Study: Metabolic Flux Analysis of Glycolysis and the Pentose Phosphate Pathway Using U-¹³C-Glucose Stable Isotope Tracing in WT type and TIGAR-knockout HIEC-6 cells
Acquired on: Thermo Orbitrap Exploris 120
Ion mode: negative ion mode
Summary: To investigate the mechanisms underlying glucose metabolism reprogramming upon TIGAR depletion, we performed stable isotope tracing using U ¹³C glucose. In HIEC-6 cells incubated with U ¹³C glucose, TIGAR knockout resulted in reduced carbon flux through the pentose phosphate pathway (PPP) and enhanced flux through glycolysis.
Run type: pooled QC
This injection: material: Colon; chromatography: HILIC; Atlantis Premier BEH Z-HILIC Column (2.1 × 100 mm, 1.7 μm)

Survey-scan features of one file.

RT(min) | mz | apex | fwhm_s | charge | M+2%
1.94 | 488.8385 | 4.5e4 | 18 | - | -
1.94 | 89.0244 | 1.5e5 | 8 | - | -
1.94 | 174.8292 | 5.6e4 | 22 | - | -
1.95 | 235.9657 | 3.5e4 | 5 | - | -
1.97 | 406.8895 | 2.1e5 | 103 | - | -
1.98 | 448.9000 | 1.5e5 | 104 | - | -
1.99 | 192.9586 | 5.9e4 | 12 | - | -
1.99 | 117.9287 | 2.6e5 | 6 | - | -
2.00 | 484.9574 | 2.8e4 | 12 | - | -
2.01 | 176.8261 | 3.1e4 | 11 | - | -
2.02 | 161.9136 | 1.4e5 | 12 | - | -
2.02 | 388.8790 | 9.6e4 | 81 | - | -
2.02 | 270.9261 | 2.9e4 | 34 | - | -
2.03 | 429.9287 | 4.7e4 | 102 | - | -
2.03 | 161.9136 | 1.4e5 | 2 | - | -
2.04 | 170.8332 | 2.4e5 | 8 | - | -
2.04 | 232.9755 | 2.8e4 | 51 | - | -
2.04 | 112.9856 | 1.6e5 | 8 | - | -
2.05 | 159.9392 | 1.4e5 | 3 | - | -
2.05 | 154.9474 | 2.3e5 | 6 | - | -
2.05 | 533.9241 | 3.1e4 | 28 | - | -
2.07 | 469.9220 | 3.1e4 | 22 | - | -
2.07 | 623.7873 | 3.0e4 | 30 | - | -
2.07 | 568.8588 | 3.8e4 | 25 | - | -
2.09 | 89.0244 | 1.6e5 | 9 | - | -
2.09 | 112.0517 | 1.8e5 | 97 | - | -
2.09 | 117.9287 | 2.7e5 | 5 | - | -
2.09 | 470.8822 | 1.2e5 | 79 | - | -
2.09 | 371.9414 | 3.8e4 | 25 | - | -
2.10 | 451.9206 | 7.2e4 | 63 | - | -
2.10 | 430.9260 | 4.3e4 | 13 | - | -
2.11 | 119.9470 | 1.7e5 | 1 | - | -
2.11 | 154.9474 | 2.1e5 | 4 | - | -
2.11 | 212.9283 | 3.0e4 | 4 | - | -
2.12 | 511.9324 | 4.4e4 | 24 | - | -
2.13 | 112.9856 | 1.6e5 | 6 | - | -
2.14 | 134.8947 | 4.4e5 | 5 | - | -
2.14 | 190.9860 | 1.4e5 | 15 | - | -
2.14 | 552.8848 | 5.8e4 | 25 | - | -
2.14 | 231.9785 | 5.2e4 | 8 | - | -
2.14 | 204.0000 | 3.0e4 | 33 | - | -
2.14 | 119.9470 | 1.8e5 | 2 | - | -
2.14 | 463.0122 | 2.7e4 | 3 | - | -
2.16 | 143.9915 | 2.7e5 | 45 | - | -
2.16 | 235.9795 | 1.1e5 | 11 | - | -
2.16 | 236.9798 | 3.8e4 | 13 | - | -
2.16 | 164.0717 | 3.5e4 | 5 | - | -
2.17 | 159.9392 | 1.5e5 | 11 | - | -
2.18 | 168.8362 | 1.8e5 | 8 | - | -
2.19 | 134.0472 | 1.6e5 | 22 | - | -
2.19 | 170.8332 | 2.7e5 | 8 | - | -
2.20 | 628.8710 | 3.4e4 | 19 | - | -
2.20 | 408.8863 | 2.9e4 | 22 | - | -
2.21 | 168.8362 | 1.6e5 | 2 | - | -
2.21 | 213.9262 | 1.3e5 | 35 | - | -
2.21 | 240.9248 | 4.7e4 | 35 | - | -
2.22 | 192.9586 | 5.8e4 | 10 | - | -
2.22 | 396.9372 | 3.2e4 | 32 | - | -
2.23 | 212.9284 | 3.5e4 | 8 | - | -
2.23 | 170.8332 | 3.3e5 | 3 | - | -
2.23 | 112.9856 | 1.6e5 | 6 | - | -
2.23 | 241.8022 | 3.3e4 | 36 | - | -
2.23 | 413.9521 | 3.2e4 | 18 | - | -
2.24 | 161.9136 | 1.5e5 | 14 | - | -
2.25 | 117.9287 | 2.4e5 | 2 | - | -
2.25 | 303.2330 | 3.0e4 | 15 | - | -
2.25 | 557.9687 | 2.8e4 | 5 | - | -
2.26 | 109.0156 | 3.0e4 | 2 | - | -
2.27 | 237.9502 | 8.2e4 | 87 | - | -
2.27 | 235.9656 | 3.6e4 | 15 | - | -
2.27 | 218.8762 | 2.7e4 | 15 | - | -
2.28 | 235.9796 | 1.1e5 | 2 | - | -
2.29 | 192.9585 | 7.9e4 | 4 | - | -
2.29 | 567.8607 | 3.7e4 | 4 | - | -
2.29 | 170.8332 | 3.6e5 | 3 | - | -
2.29 | 154.9474 | 1.9e5 | 58 | - | -
2.30 | 236.9798 | 3.3e4 | 8 | - | -
2.30 | 144.8664 | 1.4e5 | 34 | - | -
2.31 | 371.9209 | 2.8e4 | 12 | - | -
2.32 | 176.9811 | 2.8e4 | 9 | - | -
2.33 | 569.8654 | 3.0e4 | 4 | - | -
2.34 | 210.9313 | 1.2e5 | 20 | - | -
2.34 | 241.9227 | 3.0e4 | 5 | - | -
2.34 | 235.9671 | 3.5e4 | 3 | - | -
2.35 | 101.0608 | 1.2e5 | 36 | - | -
2.36 | 112.9856 | 1.6e5 | 6 | - | -
2.36 | 235.9795 | 1.1e5 | 5 | - | -
2.36 | 208.8249 | 3.2e4 | 37 | - | -
2.37 | 116.9725 | 2.4e5 | 34 | - | -
2.37 | 163.8403 | 2.3e5 | 6 | - | -
2.37 | 213.9262 | 1.6e5 | 9 | - | -
2.38 | 134.0472 | 1.5e5 | 7 | 1 | -
2.39 | 136.8920 | 2.6e5 | 1 | - | -
2.41 | 163.8403 | 3.4e5 | 2 | - | -
2.41 | 120.0316 | 1.8e5 | 35 | - | -
2.41 | 187.8847 | 1.7e5 | 12 | - | -
2.41 | 112.9856 | 1.7e5 | 12 | - | -
2.41 | 235.9674 | 3.6e4 | 8 | - | -
2.41 | 214.7830 | 8.0e4 | 55 | - | -
2.41 | 85.9996 | 4.6e4 | 57 | - | -
2.41 | 196.9029 | 3.2e4 | 20 | - | -
2.42 | 216.7807 | 8.0e4 | 44 | - | -
2.42 | 212.7858 | 5.5e4 | 47 | - | -
2.42 | 192.9586 | 7.1e4 | 8 | - | -
2.42 | 218.7782 | 3.7e4 | 3 | - | -
2.42 | 551.8869 | 3.3e4 | 11 | - | -
2.43 | 163.8403 | 3.5e5 | 2 | - | -
2.43 | 165.8373 | 3.4e5 | 8 | - | -
2.44 | 568.8692 | 3.3e4 | 6 | - | -
2.44 | 359.0146 | 5.3e4 | 36 | - | -
2.44 | 188.8837 | 3.4e4 | 2 | - | -
2.44 | 244.9653 | 2.9e4 | 47 | - | -
2.45 | 136.8917 | 3.1e5 | 5 | - | -
2.45 | 119.9470 | 2.7e5 | 30 | - | -
2.45 | 187.8849 | 1.9e5 | 2 | - | -
2.45 | 192.9586 | 8.6e4 | 16 | - | -
2.46 | 168.9894 | 4.3e5 | 7 | - | -
2.46 | 163.8403 | 3.4e5 | 2 | - | -
2.46 | 165.8374 | 3.3e5 | 5 | - | -
2.46 | 161.9136 | 1.4e5 | 28 | - | -
2.47 | 120.0316 | 1.5e5 | 3 | - | -
2.47 | 176.8261 | 5.6e4 | 10 | - | -
2.47 | 445.8399 | 3.3e4 | 66 | - | -
2.48 | 187.8847 | 2.2e5 | 6 | - | -
2.48 | 213.9262 | 1.7e5 | 2 | - | -
2.48 | 446.8377 | 4.8e4 | 27 | - | -
2.48 | 136.8918 | 3.0e5 | 2 | - | -
2.48 | 197.8522 | 1.2e5 | 68 | - | -
2.48 | 199.8490 | 4.2e4 | 7 | - | -
2.48 | 201.8480 | 3.1e4 | 26 | - | -
2.49 | 235.9657 | 3.8e4 | 11 | - | -
2.49 | 114.9205 | 2.7e4 | 9 | - | -
2.50 | 563.8434 | 3.9e4 | 3 | - | -
2.50 | 165.8373 | 3.5e5 | 2 | - | -
2.50 | 188.8839 | 3.6e4 | 4 | - | -
2.51 | 146.8634 | 2.0e5 | 19 | - | -
2.51 | 190.9860 | 1.8e5 | 22 | - | -
2.51 | 238.9752 | 3.0e4 | 19 | - | -
2.51 | 287.9943 | 3.3e4 | 13 | - | -
2.52 | 163.8403 | 3.7e5 | 1 | - | -
2.52 | 143.9914 | 2.1e5 | 6 | - | -
2.52 | 317.1395 | 3.4e4 | 11 | - | -
2.52 | 144.8664 | 2.7e5 | 30 | - | -
2.52 | 213.9262 | 1.6e5 | 3 | - | -
2.52 | 214.9037 | 7.2e4 | 61 | - | -
2.53 | 135.8948 | 1.2e5 | 17 | - | -
2.53 | 529.9054 | 4.9e4 | 6 | - | -
2.54 | 189.8818 | 1.6e5 | 15 | - | -
2.54 | 148.8605 | 3.9e4 | 23 | - | -
2.55 | 118.9183 | 1.8e5 | 1 | - | -
2.56 | 188.8839 | 3.5e4 | 2 | - | -
2.56 | 471.8800 | 3.4e4 | 17 | - | -
2.56 | 134.0472 | 1.6e5 | 12 | - | -
2.56 | 199.8511 | 4.9e4 | 6 | - | -
2.56 | 216.9008 | 3.2e4 | 6 | - | -
2.57 | 168.9894 | 4.2e5 | 6 | - | -
2.57 | 192.8563 | 1.6e5 | 34 | - | -
2.57 | 567.8607 | 2.8e4 | 14 | - | -
2.57 | 542.7929 | 2.8e4 | 1 | - | -
2.57 | 114.9205 | 2.7e4 | 17 | - | -
2.57 | 195.8552 | 1.0e5 | 54 | - | -
2.57 | 188.8839 | 3.9e4 | 3 | - | -
2.58 | 96.9696 | 2.8e4 | 12 | - | -
2.59 | 190.9860 | 1.9e5 | 5 | - | -
2.59 | 163.8403 | 4.0e5 | 5 | - | -
2.59 | 165.8373 | 4.0e5 | 4 | - | -
2.59 | 112.9856 | 1.6e5 | 2 | - | -
2.60 | 136.8917 | 3.2e5 | 6 | - | -
2.60 | 190.8593 | 2.6e5 | 38 | - | -
2.60 | 234.9821 | 2.9e4 | 3 | - | -
2.60 | 235.9661 | 3.7e4 | 5 | - | -
2.60 | 324.8311 | 2.8e4 | 21 | - | -
2.61 | 163.8403 | 3.9e5 | 1 | - | -
2.61 | 176.8261 | 6.2e4 | 8 | - | -
2.61 | 189.8818 | 1.5e5 | 4 | - | -
2.62 | 136.8917 | 3.3e5 | 2 | - | -
2.63 | 165.8373 | 3.9e5 | 3 | - | -
2.63 | 176.9810 | 3.4e4 | 13 | - | -
2.64 | 212.9284 | 4.3e4 | 14 | - | -
2.64 | 92.0254 | 3.0e4 | 19 | - | -
2.64 | 152.0023 | 3.0e4 | 3 | - | -
2.64 | 366.8316 | 2.9e4 | 25 | - | -
2.64 | 235.9660 | 3.7e4 | 8 | - | -
2.65 | 188.8838 | 3.1e4 | 2 | - | -
2.65 | 136.8917 | 3.2e5 | 2 | - | -
2.66 | 119.9470 | 2.6e5 | 35 | - | -
2.66 | 112.9856 | 1.8e5 | 19 | - | -
2.66 | 159.9392 | 1.5e5 | 33 | - | -
2.66 | 176.8261 | 6.2e4 | 16 | - | -
2.66 | 192.9555 | 3.0e4 | 4 | - | -
2.66 | 165.8373 | 4.0e5 | 2 | - | -
2.66 | 116.9725 | 2.6e5 | 3 | - | -
2.67 | 163.8403 | 4.3e5 | 2 | - | -
2.67 | 187.8847 | 2.5e5 | 2 | - | -
2.67 | 189.8614 | 5.2e4 | 25 | - | -
2.67 | 191.8584 | 2.9e4 | 18 | - | -
2.68 | 136.8917 | 3.3e5 | 2 | - | -
2.68 | 134.8973 | 2.8e4 | 6 | - | -
2.68 | 163.8403 | 4.3e5 | 1 | - | -
2.69 | 194.8534 | 3.4e4 | 21 | - | -
2.69 | 371.9210 | 3.0e4 | 28 | - | -
2.69 | 213.9262 | 1.9e5 | 12 | - | -
2.70 | 173.8313 | 4.7e4 | 19 | - | -
2.70 | 164.8394 | 3.4e4 | 2 | - | -
2.71 | 541.7947 | 3.3e4 | 13 | - | -
2.71 | 163.8403 | 4.2e5 | 2 | - | -
2.71 | 218.8761 | 3.1e4 | 22 | - | -
2.72 | 412.9154 | 3.1e4 | 6 | - | -
2.72 | 210.9313 | 1.9e5 | 22 | - | -
2.72 | 189.8818 | 1.8e5 | 5 | - | -
2.73 | 168.9894 | 4.1e5 | 5 | 1 | -
2.73 | 187.8847 | 2.7e5 | 2 | - | -
2.73 | 236.9798 | 3.9e4 | 23 | - | -
2.73 | 164.8394 | 3.2e4 | 2 | - | -
2.73 | 188.8839 | 3.0e4 | 5 | - | -
2.74 | 136.8917 | 3.8e5 | 4 | - | -
2.74 | 188.8838 | 3.6e4 | 5 | - | -
2.74 | 568.8586 | 2.8e4 | 6 | - | -
2.75 | 446.9046 | 6.9e4 | 48 | - | -
2.75 | 235.9654 | 4.3e4 | 2 | - | -
2.75 | 160.9362 | 1.5e5 | 1 | - | -
2.76 | 163.8403 | 4.3e5 | 5 | - | -
2.76 | 118.9695 | 9.8e4 | 46 | - | -
2.77 | 396.9374 | 3.0e4 | 13 | - | -
2.77 | 136.8917 | 3.8e5 | 5 | - | -
2.77 | 174.8272 | 9.0e4 | 42 | - | -
2.77 | 212.9284 | 4.2e4 | 1 | - | -
2.78 | 218.1034 | 3.0e4 | 2 | - | -
2.78 | 187.8847 | 2.6e5 | 2 | - | -
2.78 | 213.9262 | 1.8e5 | 3 | - | -
2.78 | 415.9079 | 3.2e4 | 39 | - | -
2.79 | 116.9725 | 2.7e5 | 4 | - | -
2.79 | 114.9206 | 2.9e4 | 5 | - | -
2.80 | 164.8395 | 3.1e4 | 10 | - | -
2.80 | 192.9585 | 7.4e4 | 7 | - | -
2.80 | 430.9261 | 3.2e4 | 10 | - | -
2.81 | 89.0244 | 2.1e5 | 43 | - | -
2.81 | 174.9547 | 6.1e4 | 74 | - | -
2.81 | 628.8710 | 3.4e4 | 10 | - | -
2.81 | 134.8972 | 3.1e4 | 9 | - | -
2.81 | 121.0156 | 2.9e4 | 47 | - | -
2.82 | 187.8847 | 2.7e5 | 2 | - | -
2.82 | 210.9313 | 2.0e5 | 9 | - | -
2.82 | 212.9284 | 4.4e4 | 1 | - | -
2.82 | 384.8421 | 3.0e4 | 40 | - | -
2.83 | 163.8403 | 4.1e5 | 1 | - | -
2.83 | 117.9287 | 2.5e5 | 28 | - | -
2.83 | 188.8840 | 3.9e4 | 4 | - | -
2.83 | 144.8664 | 2.1e5 | 12 | - | -
2.84 | 165.8373 | 4.2e5 | 5 | - | -
2.85 | 159.9392 | 1.7e5 | 4 | - | -
2.85 | 163.8403 | 4.2e5 | 6 | - | -
2.85 | 242.9665 | 3.5e4 | 65 | - | -
2.86 | 189.8818 | 1.9e5 | 8 | - | -
2.86 | 211.9192 | 8.6e4 | 38 | - | -
2.86 | 149.0469 | 4.5e4 | 11 | - | -
2.86 | 188.8840 | 3.7e4 | 2 | - | -
2.87 | 116.9725 | 3.0e5 | 4 | - | -
2.87 | 120.0316 | 1.6e5 | 37 | - | -
2.87 | 111.0200 | 1.1e5 | 122 | - | -
2.87 | 383.8437 | 3.2e4 | 10 | - | -
2.88 | 213.9262 | 1.9e5 | 10 | - | -
2.88 | 565.8387 | 8.0e4 | 14 | - | -
2.88 | 381.8473 | 3.5e4 | 61 | - | -
2.88 | 132.9464 | 2.7e4 | 21 | - | -
2.88 | 189.8817 | 1.9e5 | 1 | - | -
2.88 | 317.2851 | 3.0e4 | 24 | - | -
2.88 | 456.9405 | 2.9e4 | 6 | - | -
2.89 | 192.8563 | 1.4e5 | 11 | - | -
2.89 | 235.9808 | 1.0e5 | 1 | - | -
2.89 | 552.8960 | 3.2e4 | 18 | - | -
2.89 | 188.8839 | 4.2e4 | 1 | - | -
2.90 | 187.8847 | 3.1e5 | 2 | - | -
2.91 | 280.1555 | 3.3e4 | 22 | - | -
2.91 | 533.9244 | 3.0e4 | 2 | - | -
2.91 | 89.0244 | 2.4e5 | 6 | - | -
2.91 | 527.9068 | 2.9e4 | 3 | - | -
2.91 | 127.8736 | 2.7e4 | 19 | - | -
2.92 | 177.9682 | 4.0e4 | 6 | - | -
2.92 | 239.9458 | 3.6e4 | 30 | - | -
2.92 | 188.8833 | 3.2e4 | 3 | - | -
2.92 | 271.2279 | 2.8e4 | 32 | - | -
2.92 | 352.9330 | 2.7e4 | 17 | - | -
2.93 | 168.9894 | 3.4e5 | 2 | - | -
2.93 | 117.9287 | 2.7e5 | 4 | - | -
2.93 | 364.8345 | 5.2e4 | 48 | - | -
2.93 | 134.8973 | 2.8e4 | 4 | - | -
2.93 | 176.8261 | 6.5e4 | 3 | - | -
2.93 | 486.8559 | 4.7e4 | 15 | - | -
2.93 | 196.9045 | 3.1e4 | 2 | - | -
2.93 | 130.8685 | 2.9e4 | 12 | - | -
2.93 | 447.8363 | 2.7e4 | 7 | - | -
2.94 | 165.8373 | 4.3e5 | 4 | - | -
2.94 | 127.0149 | 3.1e4 | 11 | - | -
2.94 | 96.9696 | 3.0e4 | 31 | - | -
2.94 | 646.8445 | 6.1e4 | 6 | - | -
2.94 | 188.8839 | 4.2e4 | 4 | - | -
2.94 | 567.8719 | 3.3e4 | 4 | - | -
2.95 | 568.8585 | 4.0e4 | 9 | - | -
2.96 | 190.9860 | 2.4e5 | 22 | - | -
2.96 | 564.8411 | 7.1e4 | 83 | - | -
2.96 | 116.9725 | 3.0e5 | 5 | - | -
2.96 | 112.9856 | 1.7e5 | 8 | - | -
2.96 | 164.8394 | 2.8e4 | 2 | - | -
2.97 | 136.8917 | 3.9e5 | 4 | - | -
2.97 | 118.9183 | 1.1e5 | 1 | - | -
2.97 | 85.0043 | 3.7e5 | 61 | - | -
2.97 | 363.8368 | 9.3e4 | 67 | - | -
2.97 | 513.9305 | 2.8e4 | 28 | - | -
2.97 | 390.8858 | 3.3e4 | 18 | - | -
2.97 | 234.9678 | 2.9e4 | 26 | - | -
2.98 | 187.8847 | 3.1e5 | 6 | - | -
2.98 | 213.1497 | 3.2e4 | 16 | - | -
2.98 | 424.8557 | 5.7e4 | 31 | - | -
2.99 | 674.9168 | 2.8e4 | 10 | - | -
2.99 | 407.8871 | 9.4e4 | 96 | - | -
2.99 | 92.0345 | 4.0e4 | 17 | - | -
3.00 | 163.8403 | 4.5e5 | 4 | - | -
3.00 | 192.9586 | 1.0e5 | 13 | - | -
3.00 | 376.9874 | 4.4e4 | 19 | - | -
3.00 | 567.8604 | 3.6e4 | 7 | - | -
3.01 | 165.8373 | 4.0e5 | 4 | - | -
3.01 | 369.9251 | 8.7e4 | 48 | - | -
3.01 | 188.8840 | 4.5e4 | 3 | - | -
3.01 | 164.8394 | 3.2e4 | 5 | - | -
3.01 | 466.8565 | 3.0e4 | 4 | - | -
3.01 | 168.9893 | 3.8e5 | 1 | - | -
3.02 | 116.9725 | 3.0e5 | 4 | - | -
3.02 | 176.8261 | 6.9e4 | 8 | - | -
3.02 | 240.8707 | 5.0e4 | 21 | - | -
3.02 | 527.9070 | 3.0e4 | 5 | - | -
3.02 | 414.9103 | 2.9e4 | 8 | - | -
3.02 | 234.9831 | 2.9e4 | 3 | - | -
3.03 | 126.0309 | 5.9e4 | 103 | - | -
3.03 | 512.9328 | 3.1e4 | 8 | - | -
3.03 | 89.0244 | 2.7e5 | 8 | 1 | -
3.03 | 628.8707 | 3.0e4 | 5 | - | -
3.03 | 456.9954 | 3.0e4 | 2 | - | -
3.04 | 187.8847 | 3.2e5 | 3 | - | -
3.04 | 189.8818 | 2.0e5 | 22 | - | -
3.04 | 447.9023 | 1.7e5 | 104 | - | -
3.04 | 135.8948 | 1.7e5 | 28 | - | -
3.04 | 74.0247 | 4.7e4 | 29 | - | -
3.04 | 131.0714 | 2.9e4 | 7 | - | -
3.04 | 396.9372 | 2.8e4 | 10 | - | -
3.04 | 627.8728 | 2.8e4 | 13 | - | -
3.04 | 118.0159 | 2.7e4 | 2 | - | -
3.04 | 203.0297 | 2.8e4 | 8 | - | -
3.05 | 143.9914 | 2.3e5 | 18 | - | -
3.06 | 236.9798 | 3.9e4 | 4 | - | -
3.06 | 133.0268 | 3.1e4 | 25 | - | -
3.06 | 238.8701 | 3.6e4 | 38 | - | -
3.07 | 165.8373 | 4.1e5 | 1 | - | -
3.07 | 164.8394 | 4.8e4 | 2 | - | -
3.07 | 567.8715 | 3.0e4 | 6 | - | -
3.07 | 314.9309 | 2.8e4 | 27 | - | -
3.08 | 168.9893 | 4.3e5 | 4 | - | -
3.08 | 210.9313 | 2.2e5 | 23 | 1 | -
3.08 | 80.9168 | 7.7e4 | 37 | - | -
3.08 | 178.8441 | 5.3e4 | 9 | - | -
3.08 | 117.9287 | 3.1e5 | 2 | - | -
3.09 | 216.8538 | 2.8e5 | 9 | - | -
3.09 | 144.8664 | 1.7e5 | 12 | - | -
3.09 | 141.9238 | 9.3e4 | 4 | - | -
3.09 | 553.8940 | 3.0e4 | 4 | - | -
3.10 | 161.9136 | 1.2e5 | 85 | - | -
3.10 | 345.8805 | 4.3e4 | 25 | - | -
3.10 | 622.8007 | 3.0e4 | 3 | - | -
3.10 | 114.9202 | 2.8e4 | 11 | - | -
3.10 | 117.9287 | 3.3e5 | 2 | - | -
3.10 | 135.8948 | 2.1e5 | 13 | - | -
3.10 | 134.8973 | 4.5e4 | 8 | - | -
3.11 | 120.0316 | 1.5e5 | 4 | - | -
3.11 | 164.8395 | 3.3e4 | 7 | - | -
3.12 | 168.9894 | 4.0e5 | 14 | - | -
3.12 | 346.8784 | 6.6e4 | 27 | - | -
3.12 | 163.8403 | 4.4e5 | 4 | - | -
3.12 | 175.9625 | 1.3e5 | 104 | - | -
3.13 | 232.9755 | 3.4e4 | 34 | - | -
3.13 | 192.9585 | 1.1e5 | 8 | - | -
3.13 | 430.9262 | 3.8e4 | 9 | - | -
3.13 | 112.0153 | 3.0e4 | 17 | - | -
3.14 | 187.8847 | 3.1e5 | 1 | - | -
3.14 | 371.9147 | 5.0e4 | 21 | - | -
3.14 | 117.9287 | 2.9e5 | 2 | - | -
3.14 | 240.9689 | 9.4e4 | 83 | - | -
3.14 | 188.8841 | 4.8e4 | 8 | - | -
3.14 | 568.8689 | 4.4e4 | 30 | - | -
3.14 | 311.1688 | 2.9e4 | 3 | - | -
3.14 | 142.0510 | 2.7e4 | 18 | - | -
3.15 | 134.0472 | 1.7e5 | 35 | - | -
3.15 | 176.9603 | 1.1e5 | 72 | - | -
3.15 | 473.9123 | 2.9e4 | 19 | - | -
3.15 | 187.8847 | 3.1e5 | 3 | - | -
3.15 | 190.9860 | 2.7e5 | 32 | - | -
3.15 | 382.8452 | 7.7e4 | 60 | - | -
3.15 | 236.9798 | 5.1e4 | 11 | - | -
3.15 | 513.9306 | 3.2e4 | 14 | - | -
3.15 | 196.9103 | 3.1e4 | 28 | - | -
3.16 | 237.9779 | 8.7e4 | 30 | - | -
